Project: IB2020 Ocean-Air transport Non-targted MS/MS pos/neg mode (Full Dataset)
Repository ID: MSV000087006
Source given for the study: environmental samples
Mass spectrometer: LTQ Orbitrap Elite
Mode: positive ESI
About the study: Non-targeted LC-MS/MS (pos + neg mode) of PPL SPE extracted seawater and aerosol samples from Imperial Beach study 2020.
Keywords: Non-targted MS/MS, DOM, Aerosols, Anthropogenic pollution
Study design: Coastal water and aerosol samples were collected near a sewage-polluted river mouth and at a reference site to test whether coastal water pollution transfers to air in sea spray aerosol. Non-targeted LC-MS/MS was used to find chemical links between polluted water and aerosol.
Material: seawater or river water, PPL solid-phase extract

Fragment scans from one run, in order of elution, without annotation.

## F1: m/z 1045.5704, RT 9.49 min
LARGE (33-100%) | 1013.5393
MEDIUM (8-33%) | 222.0315 995.5206 1045.5735
SMALL (0-8%) | 161.8470 184.0721 339.3415 453.7003 765.6495 784.6104

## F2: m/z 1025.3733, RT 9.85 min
LARGE (33-100%) | 897.4537 1025.3656
MEDIUM (8-33%) | 184.0722 767.3782
SMALL (0-8%) | 63.0474 125.8796 179.1051 615.4202 779.8464 1018.5405

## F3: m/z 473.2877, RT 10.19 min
LARGE (33-100%) | 473.2870
MEDIUM (8-33%) | 473.3412
SMALL (0-8%) | 472.2897 473.4105 473.4345

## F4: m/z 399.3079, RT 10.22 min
LARGE (33-100%) | 399.3069
SMALL (0-8%) | 142.9381

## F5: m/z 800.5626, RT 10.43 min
LARGE (33-100%) | 800.5599
MEDIUM (8-33%) | 184.0726
SMALL (0-8%) | 88.9502 104.1062 149.9951 362.2765 454.1744 619.0869 722.2754 792.0969

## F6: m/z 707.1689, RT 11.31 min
LARGE (33-100%) | 707.1655
MEDIUM (8-33%) | 101.8491 125.9325 149.9895 152.8509 169.9371 179.0341 226.2795 306.2066 423.2003

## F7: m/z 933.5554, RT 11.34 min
LARGE (33-100%) | 659.3591 933.5495
MEDIUM (8-33%) | 313.2715 347.0937 405.1346 497.3063 515.2549 677.3148 771.4869
SMALL (0-8%) | 365.1045

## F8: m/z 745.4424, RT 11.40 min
LARGE (33-100%) | 383.1830 745.4371
MEDIUM (8-33%) | 243.1205 385.1770
SMALL (0-8%) | 154.0961 195.2056 197.2323 346.3718 524.1708 608.0089

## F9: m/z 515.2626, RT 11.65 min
LARGE (33-100%) | 515.2608
SMALL (0-8%) | 142.9340 395.3121 435.3033

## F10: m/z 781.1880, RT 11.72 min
LARGE (33-100%) | 781.1836
SMALL (0-8%) | 55.0662 125.8372 142.8763 173.9580 209.2487 366.8349 479.9201 509.8271 776.4543

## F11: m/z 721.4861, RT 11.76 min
LARGE (33-100%) | 467.2603 469.2754 721.4867
MEDIUM (8-33%) | 397.2742 493.2746 495.2913
SMALL (0-8%) | 285.2408 365.2994 533.3722 557.4100

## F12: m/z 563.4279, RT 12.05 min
LARGE (33-100%) | 563.4264
MEDIUM (8-33%) | 311.1457
SMALL (0-8%) | 312.1491
